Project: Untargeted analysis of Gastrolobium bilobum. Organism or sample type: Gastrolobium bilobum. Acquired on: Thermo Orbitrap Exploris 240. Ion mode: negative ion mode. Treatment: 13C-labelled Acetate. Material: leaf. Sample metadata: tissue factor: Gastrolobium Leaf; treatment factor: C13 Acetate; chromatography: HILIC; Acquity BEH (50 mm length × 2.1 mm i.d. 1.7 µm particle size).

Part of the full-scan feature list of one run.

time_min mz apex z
0.02 191.9321 5.2e4 -
0.03 203.0743 1.5e5 -
0.04 202.0948 9.6e4 -
0.04 68.0142 5.0e4 -
0.05 50.5201 6.2e4 -
0.07 93.0078 4.0e5 -
0.08 93.0079 4.5e5 -
0.14 197.8079 1.1e5 -
0.14 320.9966 5.0e4 -
0.15 226.9786 7.9e4 -
0.15 376.8123 5.6e4 -
0.15 386.8412 1.8e5 -
0.15 205.8397 1.6e5 -
0.15 207.8368 1.4e5 -
0.15 248.8871 9.8e4 -
0.15 394.8907 5.9e4 -
0.15 340.8365 5.2e4 -
0.15 248.9603 2.0e5 -
0.15 326.9033 1.6e5 -
0.15 349.8673 1.4e5 1
0.15 281.9500 6.8e4 -
0.15 385.8734 6.6e4 -
0.15 129.9364 3.9e5 -
0.15 98.9490 2.6e5 -
0.15 223.9086 1.4e5 -
0.15 593.1225 9.4e4 -
0.15 264.9345 8.3e4 -
0.15 683.1721 8.0e4 1
0.15 101.9414 7.5e4 -
0.15 191.9320 6.7e4 -
0.15 148.9526 5.6e4 -
0.15 130.9365 5.6e4 -
0.16 335.8911 3.0e5 1
0.16 543.4420 2.4e5 1
0.16 586.3742 1.8e5 -
0.16 180.9730 1.5e5 -
0.16 68.9957 1.3e5 -
0.16 174.9261 1.0e5 -
0.16 681.2959 9.7e4 -
0.16 601.3613 9.5e4 -
0.16 65.2653 7.5e4 -
0.16 594.1221 6.6e4 -
0.16 147.9469 6.2e4 -
0.16 165.0408 6.1e4 -
0.16 171.9317 4.9e4 -
0.16 129.9758 5.3e5 -
0.16 218.9634 1.6e5 -
0.16 461.1158 1.4e5 1
0.16 172.9579 1.4e5 -
0.16 239.0600 1.3e5 -
0.16 177.9031 1.2e5 -
0.16 367.9065 9.2e4 -
0.16 553.2890 9.0e4 -
0.16 619.3719 7.7e4 1
0.16 331.9325 7.0e4 -
0.16 491.3743 6.7e4 -
0.16 147.9270 5.3e4 -
0.16 250.1449 4.9e5 1
0.16 220.1469 4.2e5 -
0.16 339.2330 2.2e5 1
0.16 273.8911 2.2e5 -
0.16 171.9469 2.1e5 -
0.16 489.3953 2.0e5 1
0.16 189.9316 1.7e5 -
0.16 241.0492 1.1e5 -
0.16 87.0087 9.3e4 -
0.16 313.0787 8.9e4 -
0.16 599.3815 8.2e4 -
0.16 306.1096 7.7e4 -
0.16 602.3677 7.3e4 -
0.16 145.0507 7.0e4 -
0.16 227.0544 5.6e4 -
0.16 145.9497 4.8e4 -
0.16 635.3662 4.8e4 -
0.16 194.9058 5.9e5 -
0.16 547.3146 1.8e5 1
0.16 195.9059 1.2e5 -
0.16 630.3867 1.0e5 -
0.16 521.3560 1.0e5 -
0.16 236.9528 7.7e4 -
0.16 146.9225 7.4e4 -
0.16 102.9320 6.8e4 -
0.16 353.2154 6.7e4 -
0.16 88.0040 6.7e4 -
0.16 157.9313 5.7e4 -
0.17 299.9192 4.1e5 1
0.17 495.3691 2.7e5 1
0.17 277.9080 2.3e5 -
0.17 191.0561 2.1e5 -
0.17 148.0544 1.7e5 -
0.17 540.2720 1.3e5 -
0.17 142.9290 1.3e5 -
0.17 264.1605 1.1e5 -
0.17 148.0502 9.8e4 -
0.17 285.1168 8.6e4 -
0.17 219.9501 7.4e4 -
0.17 395.1902 6.9e4 -
0.17 186.9342 6.4e4 -
0.17 315.8930 5.9e4 -
0.17 263.1653 5.9e4 -
0.17 103.0037 5.0e4 -
0.17 313.0972 4.8e4 -
0.17 382.3328 6.0e5 -
0.17 412.1922 2.7e5 1
0.17 346.1774 1.7e5 -
0.17 98.9392 1.5e5 -
0.17 115.9207 1.4e5 -
0.17 216.0877 1.4e5 -
0.17 564.3441 1.4e5 1
0.17 384.1660 1.4e5 -
0.17 63.0440 1.3e5 -
0.17 259.0303 1.2e5 -
0.17 338.1610 1.0e5 -
0.17 305.2156 9.3e4 -
0.17 432.3333 8.7e4 -
0.17 511.3276 7.9e4 -
0.17 98.9068 5.2e4 -
0.17 479.3745 5.1e4 -
0.17 311.1686 4.7e5 1
0.17 580.3392 4.4e5 1
0.17 325.1844 4.2e5 1
0.17 80.9748 3.7e5 -
0.17 297.1530 2.7e5 1
0.17 395.2441 2.2e5 -
0.17 596.3341 2.2e5 1
0.17 528.0873 2.1e5 -
0.17 117.0193 1.9e5 -
0.17 195.1390 1.8e5 -
0.17 393.1967 1.8e5 -
0.17 530.0854 1.7e5 1
0.17 277.1844 1.5e5 -
0.17 63.9926 1.5e5 -
0.17 346.1197 1.5e5 -
0.17 80.9168 1.4e5 -
0.17 501.0689 1.3e5 -
0.17 372.3039 1.3e5 -
0.17 82.9719 1.3e5 -
0.17 291.1999 1.2e5 -
0.17 165.0192 1.2e5 -
0.17 62.9854 1.1e5 -
0.17 78.9189 9.9e4 -
0.17 239.9031 9.5e4 -
0.17 556.4582 9.4e4 -
0.17 317.1397 8.9e4 -
0.17 340.1667 8.6e4 -
0.17 211.1341 7.7e4 -
0.17 328.0763 7.6e4 -
0.17 401.1576 7.2e4 -
0.17 353.2010 7.1e4 -
0.17 191.0198 7.0e4 -
0.17 437.2562 7.0e4 -
0.17 301.1227 7.0e4 -
0.17 417.1309 6.3e4 -
0.17 145.9310 5.7e4 -
0.17 369.2089 5.6e4 -
0.17 177.0959 5.3e4 -
0.17 403.3065 4.5e5 1
0.17 410.2913 3.5e5 1
0.17 291.1350 3.0e5 -
0.17 101.9338 2.8e5 -
0.17 297.2436 2.6e5 -
0.17 534.9892 2.6e5 -
0.17 440.2233 2.2e5 -
0.17 383.1907 2.1e5 1
0.17 355.1587 2.1e5 -
0.17 379.1951 1.7e5 -
0.17 194.0823 1.6e5 -
0.17 60.7801 1.6e5 -
0.17 339.2000 1.5e5 -
0.17 294.1347 1.2e5 -
0.17 503.0664 1.2e5 -
0.17 57.9757 1.1e5 -
0.17 477.2540 8.9e4 -
0.17 540.9829 8.5e4 -
0.17 117.9287 8.2e4 -
0.17 397.2054 7.3e4 -
0.17 135.0121 7.0e4 -
0.17 225.1496 6.4e4 -
0.17 187.0611 6.2e4 -
0.17 158.9755 6.2e4 -
0.18 536.9871 5.9e5 1
0.18 393.2778 3.4e5 1
0.18 277.1445 3.3e5 1
0.18 685.2607 2.5e5 -
0.18 683.2621 2.3e5 -
0.18 377.1970 1.9e5 -
0.18 537.2941 1.8e5 1
0.18 355.1763 1.8e5 -
0.18 400.2625 1.6e5 -
0.18 341.2333 1.2e5 -
0.18 261.0981 1.0e5 -
0.18 280.1191 7.8e4 -
0.18 419.2033 7.8e4 -
0.18 303.1602 7.6e4 -
0.18 341.1793 7.1e4 -
0.18 317.2124 7.1e4 -
0.18 180.0667 6.0e4 -
0.18 398.3275 3.8e5 -
0.18 443.3130 3.5e5 -
0.18 397.3075 2.9e5 1
0.18 413.3020 2.4e5 1
0.18 395.2917 2.3e5 -
0.18 564.0063 2.3e5 1
0.18 433.2837 2.0e5 -
0.18 211.0976 1.8e5 -
0.18 298.1197 1.8e5 -
0.18 285.9086 1.7e5 -
0.18 396.3122 1.5e5 -
0.18 562.0080 1.4e5 -
0.18 269.2124 1.4e5 -
0.18 308.1504 1.2e5 -
0.18 435.2814 1.2e5 -
0.18 364.2859 1.1e5 -
0.18 341.1972 1.0e5 -
0.18 295.2279 9.5e4 -
0.18 301.1114 8.7e4 -
0.18 166.0510 7.9e4 -
0.18 446.2223 7.8e4 -
0.18 511.0975 7.7e4 -
0.18 466.3650 7.5e4 -
0.18 366.3017 7.2e4 -
0.18 442.3541 7.0e4 -
0.18 425.2536 7.0e4 -
0.18 231.9468 6.5e4 -
0.18 199.0069 6.1e4 -
0.18 369.3010 5.7e4 -
0.18 441.2979 5.6e4 -
0.18 129.0193 4.9e4 -
0.18 415.3179 6.0e5 -
0.18 460.3031 3.7e5 1
0.18 420.2885 3.5e5 -
0.18 427.2817 3.2e5 1
0.18 325.1661 2.3e5 1
0.18 353.1609 1.7e5 -
0.18 152.0354 1.6e5 -
0.18 280.1555 1.4e5 -
0.18 439.3064 1.3e5 -
0.18 376.2628 1.2e5 -
0.18 323.2228 1.2e5 -
0.18 458.2874 1.0e5 -
0.18 439.3797 8.0e4 -
0.18 485.3487 7.4e4 -
0.18 325.2387 7.3e4 -
0.18 317.1761 7.2e4 -
0.18 422.2863 7.0e4 -
0.18 333.2200 6.8e4 -
0.18 499.3643 6.0e4 -
0.18 418.2730 5.3e5 1
0.18 384.2151 2.8e5 -
0.18 293.1508 2.2e5 -
0.18 297.2072 1.2e5 -
0.18 449.1744 7.0e4 -
0.18 371.1710 6.0e4 -
0.18 471.3324 5.7e4 -
0.18 244.0980 5.6e4 -
0.18 465.2922 5.5e4 -
0.18 184.9843 5.2e4 -
0.18 399.2508 5.1e4 -
0.18 267.1240 5.1e4 -
0.18 385.2961 5.9e5 1
0.18 138.0197 5.0e5 -
0.18 411.3480 3.8e5 1
0.18 403.2812 2.1e5 -
0.18 241.1445 1.8e5 -
0.18 281.1394 1.7e5 -
0.18 220.0979 1.7e5 -
0.18 165.0306 1.0e5 -
0.18 469.3169 9.7e4 -
0.18 371.1531 8.8e4 -
0.18 187.0976 7.7e4 -
0.18 197.0204 6.8e4 -
0.18 399.1848 5.9e4 -
0.19 429.2969 5.6e5 1
0.19 421.1420 5.4e5 1
0.19 501.2689 5.4e5 1
0.19 311.2228 5.3e5 1
0.19 295.1551 4.2e5 -
0.19 311.1502 3.9e5 1
0.19 425.3273 2.5e5 1
0.19 283.1915 2.5e5 -
0.19 238.0721 2.0e5 -
0.19 518.2591 1.7e5 -
0.19 377.2294 1.6e5 -
0.19 281.1761 1.5e5 -
0.19 400.2713 1.4e5 -
0.19 399.3230 1.4e5 -
0.19 307.1553 1.4e5 -
0.19 341.1609 1.4e5 -
0.19 453.3587 1.3e5 -
0.19 347.2442 1.2e5 -
0.19 327.1814 1.1e5 -
0.19 455.2639 1.1e5 -
0.19 444.2968 1.0e5 -
0.19 380.2810 9.5e4 -
0.19 251.1653 9.4e4 -
0.19 297.1707 9.2e4 -
0.19 457.3174 9.1e4 -
0.19 401.2296 9.0e4 -
0.19 327.1449 9.0e4 -
0.19 210.0772 8.9e4 -
0.19 442.2812 8.5e4 -
0.19 319.2296 7.6e4 -
0.19 311.1138 7.6e4 -
0.19 267.9530 6.7e4 -
0.19 224.1656 6.4e4 -
0.19 491.2403 6.4e4 -
0.19 467.3372 6.3e4 -
0.19 387.2873 6.2e4 -
0.19 399.2756 6.2e4 -
0.19 323.1505 6.1e4 -
0.19 426.2863 6.1e4 -
0.19 295.1913 5.9e4 -
0.19 483.3331 5.6e4 -
0.19 271.2280 5.4e5 1
0.19 309.1708 4.8e5 1
0.19 240.1606 4.2e5 -
0.19 403.2082 2.9e5 1
0.19 255.1601 2.2e5 -
0.19 325.2021 2.0e5 -
0.19 376.1875 1.9e5 -
0.19 309.2073 1.8e5 -
0.19 321.1398 1.6e5 -
0.19 417.2609 1.5e5 -
0.19 269.1759 1.5e5 -
0.19 394.2193 1.4e5 -
0.19 313.1656 1.1e5 -
0.19 371.2441 1.1e5 -
0.19 349.8671 1.0e5 -
0.19 455.3747 1.0e5 -
0.19 311.1865 9.5e4 -
0.19 285.1709 8.6e4 -
0.19 351.2188 8.2e4 -
0.19 179.0099 8.0e4 -
0.19 283.1552 7.4e4 -
0.19 434.2151 7.3e4 -
0.19 495.2954 6.8e4 -
0.19 355.2492 6.6e4 -
0.19 169.0507 6.2e4 -
0.19 333.2075 5.9e4 -
0.19 390.2418 5.9e4 -
0.19 355.2853 5.5e4 -
0.19 353.2333 5.2e4 -
0.19 487.2486 5.2e4 -
0.19 297.1348 5.0e4 -
0.19 430.2270 5.6e5 1
0.19 274.1772 5.2e5 -
0.19 449.3242 3.6e5 1
0.19 432.3334 3.5e5 -
0.19 476.2977 2.8e5 1
0.19 418.2201 1.9e5 1
0.19 121.0295 1.8e5 -
0.19 499.1716 1.6e5 -
0.19 406.3093 1.6e5 -
0.19 422.3046 1.3e5 -
0.19 357.2285 1.1e5 -
0.19 401.2660 1.1e5 -
0.19 247.1186 1.0e5 -
0.19 267.1602 9.1e4 -
0.19 384.2763 8.4e4 -
0.19 374.2184 6.0e4 -
0.19 462.2907 6.0e4 -
0.19 126.9050 5.9e4 -
0.19 185.9474 5.5e4 -
0.19 355.2127 5.2e4 -
0.19 372.1664 5.1e4 -
0.19 335.2263 6.0e5 1
0.19 209.1547 6.0e5 1
0.19 337.1732 5.7e5 1
0.19 433.3278 4.8e5 1
0.19 320.1828 4.7e5 1
0.19 416.3383 4.0e5 1
0.19 200.1041 2.7e5 -
0.19 316.1402 1.2e5 -
0.19 129.9758 1.2e5 -
0.19 438.2808 1.1e5 -
0.19 449.2788 8.8e4 -
0.19 199.0613 8.2e4 -
0.19 382.0732 7.7e4 -
0.19 259.1189 7.6e4 -
0.19 399.2184 7.3e4 -
0.19 399.0750 6.8e4 -
0.19 191.9321 6.2e4 -
0.19 349.2412 5.8e4 -
0.19 202.0735 5.7e4 -
0.20 165.0557 5.3e5 -
0.20 219.0985 5.2e5 -
0.20 415.2333 2.8e5 1
0.20 427.2450 2.6e5 -
0.20 99.0200 2.4e5 -
0.20 356.1716 1.7e5 -
0.20 310.1543 1.6e5 -
0.20 478.2295 1.4e5 1
0.20 421.2923 1.2e5 -
0.20 427.3431 1.2e5 -
0.20 233.1030 1.1e5 -
0.20 229.1811 9.8e4 -
0.20 180.8997 9.3e4 -
0.20 310.2388 9.0e4 -
0.20 321.1318 8.5e4 -
0.20 443.2770 8.5e4 -
